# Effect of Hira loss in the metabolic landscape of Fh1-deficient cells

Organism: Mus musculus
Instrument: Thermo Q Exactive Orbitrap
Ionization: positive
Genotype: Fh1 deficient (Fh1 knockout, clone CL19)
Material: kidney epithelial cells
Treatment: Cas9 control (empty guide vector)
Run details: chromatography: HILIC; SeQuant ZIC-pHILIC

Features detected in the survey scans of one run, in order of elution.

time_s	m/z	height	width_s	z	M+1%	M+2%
12	90.091	1.9e6	5	-	-	-
13	79.021	2.1e6	9	-	-	-
13	212.117	2.5e5	31	-	-	-
18	98.983	2.4e5	6	-	-	-
28	79.021	2.0e6	8	-	-	-
31	90.091	1.7e6	21	-	-	-
31	461.138	3.5e5	65	-	-	-
32	212.072	2.3e5	13	-	-	-
37	98.983	3.9e5	33	-	-	-
39	90.091	1.9e6	9	-	-	-
42	88.076	1.6e6	26	-	-	-
42	656.251	7.5e5	62	-	-	-
42	447.159	3.4e5	66	-	-	-
49	168.069	2.8e5	40	-	-	-
51	79.021	1.9e6	7	-	-	-
52	339.621	2.0e5	66	-	-	-
55	405.199	5.1e5	65	-	-	-
56	98.984	3.1e5	6	-	-	-
58	212.087	1.2e6	35	-	-	-
59	79.021	2.0e6	11	-	-	-
60	90.091	1.8e6	12	-	-	-
60	275.103	2.8e5	47	-	-	-
63	257.152	1.6e6	13	-	-	-
63	146.980	8.7e5	36	-	-	-
63	291.101	4.4e5	9	1	21	-
64	146.165	1.9e6	15	-	-	-
64	212.081	4.9e5	27	-	-	-
64	250.988	2.3e5	12	-	-	-
64	657.254	2.2e5	45	-	-	-
65	235.080	4.4e5	67	-	-	-
66	79.021	1.9e6	7	-	-	-
69	425.177	2.2e5	33	-	-	-
70	90.091	1.8e6	14	-	-	-
70	88.076	1.6e6	9	-	-	-
70	315.158	1.1e6	51	-	-	-
70	424.186	4.5e5	53	-	-	-
71	212.106	1.2e6	53	-	-	-
71	213.094	8.5e5	13	-	-	-
71	212.109	4.8e5	21	-	-	-
71	120.065	3.8e5	42	-	-	-
71	486.280	2.6e5	18	-	-	-
72	401.247	6.1e5	59	-	-	-
72	258.153	2.4e5	15	-	-	-
73	838.556	1.7e6	6	1	57	-
73	884.542	1.3e6	6	1	71	-
73	385.273	1.2e6	6	-	-	-
73	339.289	1.1e6	6	-	-	-
73	886.554	9.9e5	5	1	74	-
73	840.571	8.8e5	5	-	-	-
73	365.206	7.7e5	31	-	-	-
73	384.221	6.1e5	11	-	-	-
73	212.081	5.5e5	7	-	-	-
73	860.540	5.3e5	5	-	-	-
73	422.184	4.5e5	6	-	-	-
73	506.205	4.0e5	6	-	-	-
73	505.221	3.9e5	9	-	-	-
73	396.168	3.9e5	6	-	-	-
73	438.178	3.1e5	6	-	-	-
73	336.147	2.5e5	6	-	-	-
73	280.121	2.5e5	6	-	-	-
73	421.232	1.9e5	9	-	-	-
75	812.543	2.1e6	8	1	50	-
75	788.543	1.8e6	6	1	41	-
75	810.527	9.5e5	7	1	42	-
75	492.323	9.3e5	6	-	-	-
75	814.556	9.2e5	7	1	51	-
75	836.543	8.9e5	7	1	56	-
75	876.556	8.5e5	7	1	54	-
75	734.494	7.7e5	8	-	-	-
75	878.571	7.6e5	7	1	73	-
75	577.518	7.0e5	5	-	-	-
75	610.540	6.9e5	6	-	-	-
75	311.257	5.7e5	5	-	-	-
75	625.518	4.2e5	6	-	-	-
75	784.511	4.0e5	7	-	-	-
75	629.548	3.1e5	6	-	-	-
75	603.533	2.7e5	5	-	-	-
76	658.539	1.3e6	6	1	37	-
76	84.508	1.2e6	5	-	-	-
76	627.534	1.1e6	7	1	38	-
76	660.555	9.6e5	6	-	-	-
76	880.586	8.4e5	8	1	58	-
76	656.524	6.9e5	6	-	-	-
76	84.395	6.6e5	10	-	-	-
76	644.560	6.3e5	6	-	-	-
76	646.576	5.2e5	6	-	-	-
76	684.555	5.0e5	7	-	-	-
76	662.571	4.6e5	5	-	-	-
76	663.452	4.1e5	5	-	-	-
76	670.576	2.8e5	5	-	-	-
76	601.518	2.7e5	6	-	-	-
77	719.466	1.1e6	7	2	50	-
77	856.583	1.1e6	6	1	31	-
77	680.479	8.2e5	7	1	47	-
77	536.503	8.1e5	7	-	-	-
77	854.570	7.7e5	10	1	52	-
77	618.400	7.7e5	12	-	-	-
77	87.510	7.4e5	5	-	-	-
77	852.557	7.3e5	8	1	45	-
77	538.519	6.7e5	6	-	-	-
77	425.362	6.2e5	6	-	-	-
77	882.600	5.6e5	10	-	-	-
77	821.586	4.6e5	9	-	-	-
77	86.727	4.5e5	5	-	-	-
78	722.511	2.2e6	12	1	54	-
78	764.557	2.0e6	14	1	49	-
78	716.522	1.9e6	15	1	50	-
78	494.347	1.4e6	8	-	-	-
78	774.542	1.4e6	10	1	57	-
78	675.439	1.2e6	6	-	-	-
78	776.554	1.2e6	10	1	49	-
78	738.505	1.2e6	12	1	54	-
78	778.573	1.2e6	10	-	-	-
78	97.819	1.2e6	13	-	-	-
78	697.452	1.2e6	6	2	73	-
78	754.572	1.1e6	20	1	50	-
78	858.599	9.4e5	9	1	58	-
78	653.427	9.2e5	12	2	47	-
78	799.601	8.8e5	20	-	-	-
78	700.571	8.5e5	9	-	-	-
78	121.028	7.4e5	9	-	-	-
78	464.373	7.4e5	12	-	-	-
78	631.413	6.6e5	8	-	-	-
78	868.640	6.3e5	15	-	-	-
78	785.508	6.2e5	8	2	89	-
78	71.085	6.2e5	13	-	-	-
78	702.540	6.2e5	7	-	-	-
78	763.492	6.0e5	7	-	-	-
78	71.084	5.9e5	15	-	-	-
78	89.953	5.0e5	7	-	-	-
78	733.486	4.9e5	9	-	-	-
78	261.148	4.9e5	14	-	-	-
78	87.062	4.4e5	10	-	-	-
78	712.527	3.9e5	8	-	-	-
78	87.286	3.9e5	9	-	-	-
78	89.729	3.3e5	7	-	-	-
78	92.732	2.9e5	8	-	-	-
78	807.515	2.8e5	5	-	-	-
79	422.326	1.9e6	10	1	27	-
79	796.582	1.8e6	17	1	72	-
79	84.396	1.7e6	15	-	-	-
79	714.542	1.5e6	15	1	36	-
79	81.170	1.4e6	14	-	-	-
79	742.536	1.4e6	13	1	51	-
79	741.478	1.1e6	7	2	62	-
79	167.034	1.1e6	13	-	-	-
79	89.842	1.1e6	14	-	-	-
79	546.400	1.1e6	12	-	-	-
79	830.570	1.1e6	9	1	65	-
79	752.520	9.9e5	9	1	57	-
79	84.283	9.8e5	16	-	-	-
79	86.951	9.8e5	12	-	-	-
79	860.615	9.5e5	13	1	63	-
79	738.541	8.3e5	10	1	49	-
79	862.628	8.1e5	13	-	-	-
79	690.505	7.5e5	15	-	-	-
79	89.618	7.3e5	7	-	-	-
79	786.524	6.7e5	13	-	-	-
79	90.066	6.7e5	16	-	-	-
79	714.506	6.3e5	9	-	-	-
79	700.526	6.3e5	10	-	-	-
79	79.840	5.7e5	5	-	-	-
79	81.281	5.6e5	13	-	-	-
79	634.452	5.6e5	7	-	-	-
79	609.400	5.3e5	8	2	56	-
79	688.491	5.1e5	6	-	-	-
79	84.060	5.0e5	8	-	-	-
79	726.504	4.9e5	12	-	-	-
79	587.387	4.1e5	6	-	-	-
79	82.731	3.8e5	6	-	-	-
80	702.507	2.0e6	12	1	43	-
80	740.557	1.5e6	16	1	39	-
80	800.614	1.4e6	19	1	48	-
80	816.588	1.3e6	13	1	65	-
80	760.511	8.1e5	20	1	51	-
80	189.640	7.8e5	16	-	-	-
80	688.526	7.3e5	14	1	43	-
80	184.066	7.1e5	13	-	-	-
80	822.597	6.8e5	14	-	-	-
80	113.132	6.5e5	9	-	-	-
80	676.490	6.1e5	12	-	-	-
80	826.629	5.1e5	7	-	-	-
80	88.288	4.9e5	7	-	-	-
80	729.559	4.6e5	10	-	-	-
80	678.477	4.3e5	7	-	-	-
80	570.457	4.1e5	7	-	-	-
80	81.168	3.8e5	12	-	-	-
80	736.527	3.5e5	6	-	-	-
80	182.633	3.4e5	6	-	-	-
80	85.174	3.1e5	7	-	-	-
82	720.550	2.1e6	17	1	50	-
82	798.596	1.6e6	15	-	-	-
82	458.347	1.6e6	12	-	-	-
82	502.373	1.4e6	12	1	35	-
82	590.426	8.8e5	9	-	-	-
82	694.421	8.4e5	10	-	-	-
82	820.582	8.3e5	9	-	-	-
82	280.162	8.1e5	20	-	-	-
82	716.935	6.7e5	10	-	-	-
82	78.279	6.0e5	8	-	-	-
82	512.415	5.5e5	12	-	-	-
82	125.000	5.5e5	23	-	-	-
82	87.397	4.9e5	20	-	-	-
82	78.503	4.6e5	9	-	-	-
82	82.731	4.2e5	13	-	-	-
82	82.951	4.1e5	16	-	-	-
82	90.177	2.2e5	10	-	-	-
82	350.326	2.1e5	6	-	-	-
83	87.399	2.2e6	19	-	-	-
83	436.399	1.9e6	16	-	-	-
83	81.505	1.8e6	16	-	-	-
83	84.620	1.8e6	17	-	-	-
83	743.577	1.6e6	17	-	-	-
83	409.371	1.5e6	14	-	-	-
83	359.164	1.3e6	7	-	-	-
83	81.392	1.3e6	15	-	-	-
83	730.570	1.2e6	20	1	48	-
83	414.320	1.2e6	13	1	28	-
83	650.395	1.2e6	12	-	-	-
83	771.570	1.1e6	16	-	-	-
83	672.407	1.1e6	8	-	-	-
83	87.510	9.4e5	7	-	-	-
83	183.136	8.8e5	17	-	-	-
83	87.175	8.7e5	15	-	-	-
83	190.144	8.2e5	21	-	-	-
83	417.357	7.5e5	14	-	-	-
83	842.625	6.3e5	15	1	66	-
83	824.613	6.1e5	14	1	72	-
83	79.840	6.0e5	14	-	-	-
83	806.601	6.0e5	12	1	43	-
83	78.174	5.9e5	7	-	-	-
83	428.300	5.8e5	12	-	-	-
83	756.587	5.6e5	20	-	-	-
83	664.527	5.2e5	7	-	-	-
83	482.405	5.1e5	13	-	-	-
83	779.576	4.7e5	14	-	-	-
83	87.623	4.7e5	16	-	-	-
83	82.955	4.6e5	19	-	-	-
83	693.526	4.4e5	15	-	-	-
83	196.648	4.4e5	19	-	-	-
83	648.422	4.3e5	7	-	-	-
83	424.363	4.1e5	12	-	-	-
83	869.643	4.0e5	9	-	-	-
83	84.731	3.9e5	14	-	-	-
83	691.511	3.8e5	9	-	-	-
83	556.441	3.4e5	9	-	-	-
83	189.891	3.3e5	10	-	-	-
83	183.387	3.3e5	14	-	-	-
83	79.952	2.1e5	10	-	-	-
83	79.616	2.0e5	7	-	-	-
84	692.557	2.0e6	17	1	48	-
84	628.382	1.7e6	13	2	49	-
84	689.558	1.6e6	17	-	-	-
84	584.356	1.2e6	12	2	109	-
84	562.343	1.2e6	14	-	-	-
84	728.556	8.8e5	21	-	-	-
84	394.352	6.5e5	12	-	-	-
84	863.632	6.2e5	14	-	-	-
85	184.073	2.1e6	35	-	-	-
85	380.336	7.7e5	14	-	-	-
85	518.258	5.2e5	9	-	-	-
85	419.373	4.8e5	10	-	-	-
85	395.242	4.6e5	9	-	-	-
85	422.383	4.2e5	10	-	-	-
86	285.133	2.1e6	13	-	-	-
86	705.583	2.0e6	16	-	-	-
86	692.521	1.1e6	14	-	-	-
86	540.329	1.1e6	12	2	72	-
86	798.633	1.0e6	17	1	47	-
86	518.317	8.4e5	14	2	67	-
86	672.909	8.4e5	8	-	-	-
86	440.281	7.3e5	10	-	-	-
86	650.897	7.3e5	16	-	-	-
86	323.184	7.2e5	8	-	-	-
86	413.323	6.9e5	12	-	-	-
86	421.259	6.8e5	9	-	-	-
86	823.638	6.6e5	15	-	-	-
86	78.174	5.7e5	6	-	-	-
86	437.403	5.3e5	13	-	-	-
86	738.445	5.1e5	7	-	-	-
86	462.415	4.9e5	8	-	-	-
86	694.923	4.8e5	7	-	-	-
86	343.169	4.7e5	16	-	-	-
86	443.271	4.6e5	7	-	-	-
86	209.153	4.4e5	8	-	-	-
86	652.411	4.0e5	9	-	-	-
86	429.249	3.9e5	7	-	-	-
86	190.395	3.7e5	19	-	-	-
86	363.310	3.5e5	7	-	-	-
86	376.190	3.4e5	15	-	-	-
87	648.379	2.2e6	9	1	32	-
87	406.352	1.7e6	10	-	-	-
87	732.582	1.7e6	10	-	-	-
87	267.122	1.7e6	10	-	-	-
87	431.094	1.3e6	9	1	29	-
87	155.047	1.1e6	6	-	-	-
87	736.431	9.7e5	9	1	42	-
87	562.844	9.5e5	8	-	-	-
87	272.185	8.5e5	5	-	-	-
87	466.329	7.0e5	9	-	-	-
87	140.011	7.0e5	16	-	-	-
87	235.154	7.0e5	3	-	-	-
87	780.457	6.7e5	7	-	-	-
87	259.169	6.5e5	6	-	-	-
87	377.233	5.4e5	9	-	-	-
87	811.666	5.0e5	24	1	50	-
87	370.295	4.7e5	13	-	-	-
87	544.339	4.5e5	8	-	-	-
87	650.438	4.4e5	12	-	-	-
87	546.355	4.2e5	8	-	-	-
87	336.180	4.1e5	15	-	-	-
87	419.240	4.0e5	5	-	-	-
87	438.378	4.0e5	12	-	-	-
87	550.350	3.9e5	7	-	-	-
87	118.065	3.7e5	16	-	-	-
87	757.591	3.3e5	13	-	-	-
88	207.159	2.2e6	7	-	-	-
88	692.405	1.5e6	9	1	41	-
88	163.075	1.2e6	8	-	-	-
88	239.127	1.2e6	8	-	-	-
88	564.359	9.8e5	8	-	-	-
88	288.253	9.2e5	8	-	-	-
88	608.385	7.1e5	7	-	-	-
88	98.984	6.4e5	10	-	-	-
88	399.246	5.5e5	8	-	-	-
88	228.195	5.3e5	7	-	-	-
88	286.201	4.5e5	7	-	-	-
88	840.643	4.3e5	20	-	-	-
88	784.617	2.9e5	19	-	-	-
90	192.138	1.5e6	8	-	-	-
90	476.306	1.4e6	7	-	-	-
90	606.369	1.3e6	14	2	58	-
90	251.185	1.3e6	8	-	-	-
90	520.332	1.2e6	7	-	-	-
90	480.344	9.7e5	9	-	-	-
90	401.247	6.8e5	10	-	-	-
90	243.183	6.8e5	10	-	-	-
90	426.357	4.9e5	6	-	-	-
90	550.386	4.2e5	8	-	-	-
91	482.360	1.9e6	9	1	28	-
91	432.280	1.6e6	6	-	-	-
91	358.222	1.2e6	12	-	-	-
91	329.153	1.1e6	15	-	-	-
91	508.376	9.5e5	10	-	-	-
91	153.091	7.9e5	7	-	-	-
91	482.324	6.5e5	7	-	-	-
91	158.154	6.5e5	10	-	-	-
91	224.185	4.7e5	10	-	-	-
91	816.640	4.7e5	14	-	-	-
91	372.310	4.2e5	5	-	-	-
91	510.355	3.9e5	7	-	-	-
91	399.358	3.7e5	5	-	-	-
91	556.397	3.5e5	5	-	-	-
92	472.275	2.3e6	6	-	-	-
92	226.180	2.0e6	5	-	-	-
92	163.133	1.8e6	7	-	-	-
92	428.249	1.6e6	5	-	-	-
92	257.149	1.6e6	12	-	-	-
92	272.258	1.0e6	8	-	-	-
92	468.308	1.0e6	6	-	-	-
92	371.326	1.0e6	8	-	-	-
92	171.102	9.3e5	7	-	-	-
92	400.341	9.1e5	8	-	-	-
92	345.184	5.8e5	16	-	-	-
92	353.207	4.8e5	23	-	-	-
92	316.176	4.3e5	16	-	-	-
92	276.195	4.3e5	9	-	-	-
92	407.355	4.0e5	7	-	-	-
92	249.185	3.7e5	7	-	-	-
92	185.117	3.2e5	8	-	-	-
93	193.143	2.0e6	6	-	-	-
93	384.222	1.4e6	5	-	-	-
93	245.186	7.4e5	5	-	-	-
93	180.102	6.8e5	9	-	-	-
93	199.112	6.6e5	10	-	-	-
93	183.101	6.2e5	6	-	-	-
93	231.124	5.3e5	8	-	-	-
93	253.154	3.6e5	9	-	-	-
93	156.138	3.2e5	7	-	-	-
94	229.154	2.3e6	5	-	-	-
94	165.113	1.3e6	10	-	-	-
94	203.139	1.3e6	3	-	-	-
94	394.188	1.2e6	7	-	-	-
94	313.175	1.1e6	7	-	-	-
94	146.117	9.8e5	5	-	-	-
94	188.128	6.0e5	7	-	-	-
94	226.107	5.5e5	6	-	-	-
94	244.118	5.4e5	9	-	-	-
94	288.144	5.4e5	8	-	-	-
94	198.113	5.4e5	5	-	-	-
94	262.143	5.1e5	7	-	-	-
94	193.133	4.4e5	10	-	-	-
94	167.107	4.0e5	13	-	-	-
94	702.539	3.6e5	17	-	-	-
94	225.123	3.4e5	13	-	-	-
95	228.123	1.9e6	5	-	-	-
95	438.178	1.4e6	6	-	-	-
95	380.173	1.3e6	6	-	-	-
95	396.168	9.4e5	6	-	-	-
95	225.134	8.6e5	7	-	-	-
